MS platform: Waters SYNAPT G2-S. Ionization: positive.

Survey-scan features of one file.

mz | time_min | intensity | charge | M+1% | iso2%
321.9141 | 1.04 | 3.7e2 | - | - | -
113.9396 | 1.04 | 3.6e2 | - | - | -
139.9555 | 1.04 | 3.1e2 | - | - | -
269.5658 | 1.10 | 2.8e3 | 2 | 21 | -
538.1246 | 1.10 | 2.8e3 | - | - | -
409.0828 | 1.10 | 2.7e3 | 1 | 15 | -
173.9608 | 1.10 | 2.5e3 | - | - | -
165.0546 | 1.10 | 2.4e3 | - | - | -
326.0555 | 1.10 | 2.3e3 | 2 | 21 | -
119.0491 | 1.10 | 2.2e3 | - | - | -
147.0441 | 1.10 | 2.1e3 | - | - | -
231.0428 | 1.10 | 2.1e3 | - | - | -
361.0012 | 1.10 | 1.8e3 | - | - | -
290.1338 | 1.10 | 1.8e3 | - | - | -
145.9659 | 1.10 | 1.7e3 | - | - | -
242.5614 | 1.10 | 1.7e3 | - | - | -
243.0430 | 1.10 | 1.5e3 | - | - | -
199.9597 | 1.10 | 1.4e3 | - | - | -
242.9819 | 1.10 | 1.4e3 | - | - | -
179.0484 | 1.10 | 1.3e3 | - | - | -
100.9910 | 1.10 | 1.3e3 | - | - | -
666.0659 | 1.10 | 1.1e3 | - | - | -
101.9763 | 1.10 | 1.1e3 | - | - | -
161.0928 | 1.10 | 1.1e3 | - | - | -
330.9980 | 1.10 | 1.0e3 | - | - | -
362.0079 | 1.10 | 1.0e3 | - | - | -
182.0811 | 1.10 | 1.0e3 | - | - | -
177.0327 | 1.10 | 9.1e2 | - | - | -
382.0183 | 1.10 | 7.4e2 | - | - | -
308.5867 | 1.10 | 7.3e2 | - | - | -
235.0197 | 1.10 | 7.2e2 | - | - | -
245.0607 | 1.10 | 6.6e2 | - | - | -
238.0500 | 1.10 | 6.4e2 | - | - | -
290.0543 | 1.10 | 6.2e2 | - | - | -
233.0590 | 1.10 | 6.0e2 | - | - | -
323.9217 | 1.10 | 5.9e2 | - | - | -
224.0526 | 1.10 | 5.7e2 | - | - | -
327.9498 | 1.10 | 4.4e2 | - | - | -
341.9327 | 1.10 | 4.3e2 | - | - | -
155.9738 | 1.10 | 3.8e2 | - | - | -
187.9759 | 1.10 | 3.7e2 | - | - | -
245.0540 | 1.10 | 3.5e2 | - | - | -
446.8934 | 1.10 | 3.5e2 | - | - | -
261.9867 | 1.10 | 3.3e2 | - | - | -
239.9376 | 1.10 | 2.9e2 | - | - | -
185.9277 | 1.10 | 2.7e2 | - | - | -
110.0096 | 1.10 | 2.4e2 | - | - | -
143.9705 | 1.10 | 2.2e2 | - | - | -
267.0568 | 1.18 | 2.9e3 | - | - | -
131.9505 | 1.18 | 1.1e3 | - | - | -
123.0555 | 1.18 | 1.1e3 | - | - | -
231.0118 | 1.18 | 7.1e2 | - | - | -
194.9368 | 1.18 | 6.7e2 | - | - | -
219.9678 | 1.18 | 4.8e2 | - | - | -
251.9368 | 1.18 | 3.9e2 | - | - | -
368.0960 | 1.18 | 3.9e2 | - | - | -
207.9464 | 1.18 | 3.5e2 | - | - | -
209.0043 | 1.18 | 2.5e2 | - | - | -
428.0344 | 1.18 | 2.5e2 | - | - | -
183.9443 | 1.18 | 2.4e2 | - | - | -
251.9556 | 1.18 | 2.2e2 | - | - | -
169.9652 | 1.18 | 2.1e2 | - | - | -
124.9912 | 1.24 | 4.8e2 | - | - | -
127.9765 | 1.24 | 2.0e2 | - | - | -
108.9614 | 1.24 | 1.9e2 | - | - | -
267.9328 | 1.32 | 2.3e3 | - | - | -
184.9796 | 1.32 | 1.6e3 | - | - | -
138.9704 | 1.32 | 1.3e3 | - | - | -
162.9977 | 1.32 | 1.2e3 | - | - | -
246.9597 | 1.32 | 1.1e3 | - | - | -
127.9557 | 1.32 | 6.6e2 | - | - | -
221.9285 | 1.32 | 6.5e2 | - | - | -
414.2654 | 1.32 | 6.4e2 | - | - | -
281.9489 | 1.32 | 5.7e2 | - | - | -
141.9712 | 1.32 | 5.3e2 | - | - | -
182.0590 | 1.32 | 5.1e2 | - | - | -
205.9325 | 1.32 | 5.0e2 | - | - | -
199.9410 | 1.32 | 4.9e2 | - | - | -
256.9046 | 1.32 | 4.8e2 | - | - | -
178.9644 | 1.32 | 4.0e2 | - | - | -
261.0282 | 1.38 | 2.1e3 | - | - | -
157.9661 | 1.38 | 1.2e3 | - | - | -
306.0030 | 1.38 | 9.0e2 | - | - | -
143.0019 | 1.38 | 7.6e2 | - | - | -
203.9712 | 1.38 | 7.0e2 | - | - | -
217.9854 | 1.38 | 6.9e2 | - | - | -
143.9508 | 1.38 | 6.6e2 | - | - | -
113.9760 | 1.38 | 6.6e2 | - | - | -
217.0014 | 1.38 | 5.8e2 | - | - | -
304.8916 | 1.38 | 4.7e2 | - | - | -
270.9014 | 1.38 | 3.4e2 | - | - | -
197.9600 | 1.38 | 3.3e2 | - | - | -
125.9858 | 1.38 | 2.3e2 | - | - | -
197.9267 | 1.38 | 2.3e2 | - | - | -
100.9324 | 1.38 | 2.1e2 | - | - | -
232.9437 | 1.38 | 1.9e2 | - | - | -
149.0187 | 1.45 | 1.3e3 | - | - | -
215.9710 | 1.45 | 8.1e2 | - | - | -
169.9061 | 1.45 | 5.9e2 | - | - | -
127.0865 | 1.45 | 3.7e2 | - | - | -
183.9224 | 1.45 | 3.2e2 | - | - | -
131.9302 | 1.45 | 3.1e2 | - | - | -
144.9815 | 1.45 | 3.0e2 | - | - | -
211.9175 | 1.45 | 2.8e2 | - | - | -
191.9401 | 1.51 | 2.2e3 | - | - | -
152.0566 | 1.51 | 2.0e3 | - | - | -
209.9276 | 1.51 | 1.8e3 | 1 | 20 | -
235.9424 | 1.51 | 5.8e2 | - | - | -
301.0748 | 1.51 | 4.6e2 | - | - | -
213.8878 | 1.51 | 3.7e2 | - | - | -
134.9419 | 1.51 | 3.4e2 | - | - | -
173.9303 | 1.51 | 3.2e2 | - | - | -
275.8885 | 1.51 | 3.0e2 | - | - | -
138.9636 | 1.51 | 3.0e2 | - | - | -
173.0917 | 1.51 | 2.7e2 | - | - | -
177.9006 | 1.51 | 2.6e2 | - | - | -
158.9973 | 1.51 | 1.7e2 | - | - | -
286.9204 | 1.57 | 8.4e2 | - | - | -
149.9069 | 1.57 | 7.5e2 | - | - | -
247.8886 | 1.57 | 7.1e2 | - | - | -
196.9109 | 1.57 | 6.6e2 | - | - | -
209.9409 | 1.57 | 6.6e2 | - | - | -
222.9586 | 1.57 | 5.9e2 | - | - | -
185.9612 | 1.57 | 5.6e2 | - | - | -
197.9135 | 1.57 | 3.9e2 | - | - | -
246.8931 | 1.57 | 3.9e2 | - | - | -
159.9556 | 1.57 | 3.8e2 | - | - | -
258.8995 | 1.57 | 3.5e2 | - | - | -
185.8859 | 1.57 | 3.1e2 | - | - | -
206.9483 | 1.57 | 2.8e2 | - | - | -
179.0625 | 1.57 | 2.6e2 | - | - | -
166.9591 | 1.57 | 2.6e2 | - | - | -
307.8607 | 1.57 | 2.6e2 | - | - | -
325.8619 | 1.57 | 2.5e2 | - | - | -
177.0668 | 1.57 | 2.2e2 | - | - | -
216.9403 | 1.57 | 2.0e2 | - | - | -
119.0881 | 1.57 | 1.5e2 | - | - | -
151.9221 | 1.65 | 2.5e3 | - | - | -
192.9482 | 1.65 | 1.5e3 | - | - | -
150.9143 | 1.65 | 6.9e2 | - | - | -
213.9224 | 1.65 | 5.6e2 | - | - | -
237.9357 | 1.65 | 3.9e2 | - | - | -
116.9735 | 1.65 | 3.6e2 | - | - | -
252.8985 | 1.65 | 3.3e2 | - | - | -
255.8802 | 1.65 | 3.2e2 | - | - | -
246.8616 | 1.65 | 2.5e2 | - | - | -
133.0652 | 1.65 | 2.4e2 | - | - | -
250.8992 | 1.71 | 1.6e3 | - | - | -
181.9323 | 1.71 | 1.3e3 | - | - | -
290.0849 | 1.71 | 9.1e2 | - | - | -
179.9167 | 1.71 | 7.5e2 | - | - | -
227.8835 | 1.71 | 7.1e2 | - | - | -
296.9019 | 1.71 | 5.4e2 | - | - | -
182.0576 | 1.71 | 4.7e2 | - | - | -
219.9289 | 1.71 | 3.7e2 | - | - | -
152.9222 | 1.71 | 3.6e2 | - | - | -
251.8991 | 1.71 | 2.9e2 | - | - | -
273.8922 | 1.71 | 2.6e2 | - | - | -
269.9108 | 1.78 | 1.0e3 | - | - | -
196.9128 | 1.78 | 5.2e2 | - | - | -
223.9053 | 1.78 | 5.2e2 | - | - | -
218.8678 | 1.78 | 3.5e2 | - | - | -
133.9116 | 1.78 | 2.8e2 | - | - | -
214.9193 | 1.78 | 2.7e2 | - | - | -
149.9276 | 1.78 | 2.1e2 | - | - | -
130.0498 | 1.84 | 3.0e3 | - | - | -
227.0793 | 1.84 | 1.9e3 | - | - | -
194.1174 | 1.84 | 1.2e3 | - | - | -
191.9305 | 1.84 | 3.4e2 | - | - | -
130.0651 | 1.92 | 2.8e3 | - | - | -
115.0540 | 1.92 | 2.8e3 | - | - | -
229.1404 | 1.92 | 2.4e3 | - | - | -
205.0967 | 1.92 | 2.2e3 | - | - | -
249.0604 | 1.92 | 2.0e3 | - | - | -
117.0701 | 1.92 | 9.8e2 | - | - | -
243.0430 | 1.92 | 7.8e2 | - | - | -
178.1225 | 1.92 | 3.6e2 | - | - | -
134.0588 | 1.92 | 2.4e2 | - | - | -
143.0371 | 1.98 | 1.8e3 | - | - | -
220.1130 | 1.98 | 7.5e2 | - | - | -
197.9047 | 1.98 | 3.0e2 | - | - | -
187.0945 | 2.04 | 1.0e3 | - | - | -
157.0828 | 2.12 | 2.6e3 | - | - | -
213.1095 | 2.12 | 2.0e3 | - | - | -
215.0878 | 2.12 | 4.7e2 | - | - | -
414.2667 | 2.18 | 5.7e2 | - | - | -
133.0860 | 2.26 | 2.6e3 | - | - | -
782.7824 | 2.26 | 2.5e3 | - | - | -
114.0916 | 2.26 | 7.5e2 | - | - | -
333.1504 | 2.32 | 1.2e3 | - | - | -
766.3790 | 2.32 | 9.5e2 | - | - | -
467.2432 | 2.32 | 4.2e2 | - | - | -
259.1144 | 2.40 | 1.3e3 | - | - | -
177.1119 | 2.46 | 1.8e3 | - | - | -
171.0991 | 2.46 | 1.0e3 | - | - | -
221.1376 | 2.46 | 4.3e2 | - | - | -
241.1042 | 2.52 | 2.2e3 | - | - | -
283.1141 | 2.52 | 9.9e2 | - | - | -
583.7076 | 2.52 | 9.2e2 | - | - | -
267.1202 | 2.60 | 6.5e2 | - | - | -
